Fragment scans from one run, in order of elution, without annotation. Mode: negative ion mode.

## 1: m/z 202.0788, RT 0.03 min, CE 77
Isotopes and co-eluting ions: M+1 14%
51.000:79 58.953:88 65.984:85 90.956:93 191.956:100

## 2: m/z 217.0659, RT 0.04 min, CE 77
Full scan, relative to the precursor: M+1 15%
50.281:5 65.617:6 67.286:5 79.289:5 94.785:5 109.501:6 110.851:5 166.941:5 217.066:100

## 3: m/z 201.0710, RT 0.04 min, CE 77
51.324:91 52.216:90 63.433:93 67.427:100 70.488:78 75.573:86 80.289:88 152.108:91

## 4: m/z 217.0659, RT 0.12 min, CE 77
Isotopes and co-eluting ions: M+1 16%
55.016:7 88.964:8 94.033:7 170.200:7 217.066:100

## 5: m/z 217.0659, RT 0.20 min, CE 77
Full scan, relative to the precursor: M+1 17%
48.971:4 53.045:5 91.027:6 197.965:5 217.066:100

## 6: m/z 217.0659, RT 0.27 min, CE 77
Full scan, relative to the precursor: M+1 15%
59.431:6 63.626:7 84.003:6 120.313:7 144.673:6 156.034:6 167.449:7 182.247:7 217.066:100

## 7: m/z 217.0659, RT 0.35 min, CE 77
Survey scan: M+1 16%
51.667:6 56.418:5 74.212:7 74.696:6 77.841:6 107.301:6 159.549:7 193.600:6 207.129:6 217.066:100

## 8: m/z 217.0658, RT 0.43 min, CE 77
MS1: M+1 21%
51.542:5 53.504:5 53.729:6 74.877:6 130.815:8 217.066:100

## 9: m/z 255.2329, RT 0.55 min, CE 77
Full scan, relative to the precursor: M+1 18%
154.947:1 255.233:100

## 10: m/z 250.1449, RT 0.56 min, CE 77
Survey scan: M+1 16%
61.988:1 78.919:1 79.958:1 80.965:1 96.960:1 206.164:1 250.145:100

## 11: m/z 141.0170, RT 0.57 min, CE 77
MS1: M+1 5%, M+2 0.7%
59.014:100

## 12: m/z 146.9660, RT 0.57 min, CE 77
45.993:3 61.988:100

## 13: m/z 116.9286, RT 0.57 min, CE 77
99.926:30 100.926:1 116.929:100

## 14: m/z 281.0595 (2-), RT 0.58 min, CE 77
79.957:55 95.952:5 96.960:100 98.956:6 241.081:15 241.583:3 281.060:71 464.314:7 482.161:9

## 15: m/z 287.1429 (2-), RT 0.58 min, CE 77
79.957:24 95.952:3 96.960:100 287.143:60 477.326:16 478.328:5

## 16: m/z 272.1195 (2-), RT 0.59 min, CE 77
79.957:29 95.952:6 96.960:100 152.986:11 272.119:15 391.252:6 449.294:12

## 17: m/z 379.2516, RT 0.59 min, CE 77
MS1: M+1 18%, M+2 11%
61.988:2 79.957:21 119.050:8 183.012:6 283.264:51 297.153:100 298.157:5

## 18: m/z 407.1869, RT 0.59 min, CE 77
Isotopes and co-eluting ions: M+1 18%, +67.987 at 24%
61.988:7 79.957:27 96.960:8 119.050:7 146.966:3 183.012:5 311.296:2 323.168:3 325.160:4 325.185:100

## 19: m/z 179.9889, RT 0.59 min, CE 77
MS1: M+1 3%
57.068:1 59.913:2 61.911:1 61.988:3 65.080:1 68.996:27 90.924:2 112.002:2 136.041:4 179.989:100

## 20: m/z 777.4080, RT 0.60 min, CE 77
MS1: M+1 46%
204.140:16 205.142:11 232.134:14 233.137:13 234.008:11 524.278:73 525.279:68 526.282:100 527.287:78 714.406:13

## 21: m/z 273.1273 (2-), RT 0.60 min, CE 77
79.957:24 95.952:3 96.960:100 273.127:53 449.294:16 450.297:4

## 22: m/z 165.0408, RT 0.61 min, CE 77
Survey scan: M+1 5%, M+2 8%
59.967:5 74.991:28 75.962:9 91.022:5 93.001:9 149.010:100 165.041:28

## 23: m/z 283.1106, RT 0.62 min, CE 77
62.964:9 107.050:92 163.113:92 251.048:9 283.111:100

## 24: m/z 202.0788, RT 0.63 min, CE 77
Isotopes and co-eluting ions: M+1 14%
59.014:4 79.957:10 93.034:2 95.050:3 96.960:3 121.030:13 123.045:100 172.991:5

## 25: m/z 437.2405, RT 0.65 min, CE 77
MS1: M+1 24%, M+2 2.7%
61.988:100

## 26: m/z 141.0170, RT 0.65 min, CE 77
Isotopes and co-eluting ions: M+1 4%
59.014:100

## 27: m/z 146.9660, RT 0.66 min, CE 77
45.993:3 61.988:100

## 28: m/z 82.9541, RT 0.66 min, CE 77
50.964:2 66.959:11 82.954:100

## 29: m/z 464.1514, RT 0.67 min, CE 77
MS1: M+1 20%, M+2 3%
59.014:2 61.988:100 89.024:7

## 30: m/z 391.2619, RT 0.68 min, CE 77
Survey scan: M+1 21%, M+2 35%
59.014:88 61.988:100 71.935:6 119.947:9 126.970:6 146.966:42 227.108:13 232.925:6 293.728:6 314.873:7

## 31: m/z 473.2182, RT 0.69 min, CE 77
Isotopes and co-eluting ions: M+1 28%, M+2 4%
59.014:100

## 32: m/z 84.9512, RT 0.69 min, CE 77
41.003:1 52.961:2 68.956:11 84.951:100

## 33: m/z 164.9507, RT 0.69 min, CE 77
59.967:5 74.991:29 75.962:7 91.022:4 93.001:6 149.010:100

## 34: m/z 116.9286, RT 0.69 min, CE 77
59.014:1 99.926:32 100.926:1 116.929:100

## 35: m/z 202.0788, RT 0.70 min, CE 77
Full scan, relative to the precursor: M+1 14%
59.014:33 108.927:28 121.030:78 123.046:100 153.170:29 153.926:28 160.181:32 180.087:31

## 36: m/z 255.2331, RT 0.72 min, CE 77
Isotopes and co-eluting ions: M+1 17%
255.198:1 255.233:100 255.268:1

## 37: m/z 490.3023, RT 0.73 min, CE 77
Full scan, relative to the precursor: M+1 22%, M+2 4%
61.988:100

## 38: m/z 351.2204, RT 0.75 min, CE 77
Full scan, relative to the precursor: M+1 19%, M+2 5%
59.014:7 61.988:45 146.966:5 182.930:24 220.147:5 221.155:8 236.106:13 255.233:100 269.213:8 269.249:5

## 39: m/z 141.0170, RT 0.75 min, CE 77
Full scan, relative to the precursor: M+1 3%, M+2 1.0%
59.014:100

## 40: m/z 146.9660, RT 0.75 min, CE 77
45.993:3 61.988:100

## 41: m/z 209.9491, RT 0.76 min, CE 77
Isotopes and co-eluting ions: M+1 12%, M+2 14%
61.988:100 209.949:29

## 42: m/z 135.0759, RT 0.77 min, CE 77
61.988:1 89.043:3 99.926:1 106.078:3 107.050:1 109.942:2 128.020:1 135.076:100

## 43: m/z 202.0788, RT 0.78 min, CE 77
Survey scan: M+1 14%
59.014:13 61.988:3 121.030:10 158.977:100

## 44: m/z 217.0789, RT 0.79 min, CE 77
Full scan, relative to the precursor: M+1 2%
59.014:33 61.988:3 135.046:2 135.076:100 174.993:8

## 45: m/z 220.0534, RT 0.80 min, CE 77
61.988:100 101.981:7 135.076:18

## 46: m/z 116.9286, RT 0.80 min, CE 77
59.014:2 99.926:31 100.926:1 116.929:100

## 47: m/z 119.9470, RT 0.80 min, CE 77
45.993:5 61.988:65 79.957:100 89.966:4 119.947:4

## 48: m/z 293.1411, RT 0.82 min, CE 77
61.988:3 91.040:3 135.076:100 175.068:5 214.914:4 220.147:3 221.155:6 232.924:4 236.105:6 274.881:9

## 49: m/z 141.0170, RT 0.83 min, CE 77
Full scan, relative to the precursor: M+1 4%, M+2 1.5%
59.014:100

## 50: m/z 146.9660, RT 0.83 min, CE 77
45.993:3 61.988:100

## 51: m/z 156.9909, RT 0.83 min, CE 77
59.014:100 75.009:3 112.923:6 156.989:2

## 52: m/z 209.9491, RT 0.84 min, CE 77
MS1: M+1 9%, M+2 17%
61.988:100 209.949:24

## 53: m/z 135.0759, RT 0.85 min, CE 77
89.043:3 106.078:4 109.942:1 135.076:100

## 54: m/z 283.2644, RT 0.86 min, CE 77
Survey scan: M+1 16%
61.988:1 283.264:100

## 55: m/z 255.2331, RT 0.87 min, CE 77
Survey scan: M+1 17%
255.198:1 255.233:100 255.268:1

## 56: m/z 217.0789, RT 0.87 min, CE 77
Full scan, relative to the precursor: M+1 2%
59.014:13 61.988:3 135.076:100 174.992:2

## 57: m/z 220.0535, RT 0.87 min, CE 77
61.988:100 101.981:7 135.076:20

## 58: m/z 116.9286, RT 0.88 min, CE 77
59.014:1 99.926:28 100.926:1 116.929:100

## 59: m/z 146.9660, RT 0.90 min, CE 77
45.993:3 61.988:100

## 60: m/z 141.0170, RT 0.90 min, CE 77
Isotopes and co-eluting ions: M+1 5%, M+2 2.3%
59.014:100

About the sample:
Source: Mus musculus
Instrument: Thermo orbitrap exploris 240
Study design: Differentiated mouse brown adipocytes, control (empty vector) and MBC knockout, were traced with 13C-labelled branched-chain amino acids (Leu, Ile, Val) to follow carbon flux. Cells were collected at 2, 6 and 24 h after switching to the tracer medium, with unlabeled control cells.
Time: 2 h
Genotype: MBC knockout
Material: differentiated brown adipocytes
Treatment: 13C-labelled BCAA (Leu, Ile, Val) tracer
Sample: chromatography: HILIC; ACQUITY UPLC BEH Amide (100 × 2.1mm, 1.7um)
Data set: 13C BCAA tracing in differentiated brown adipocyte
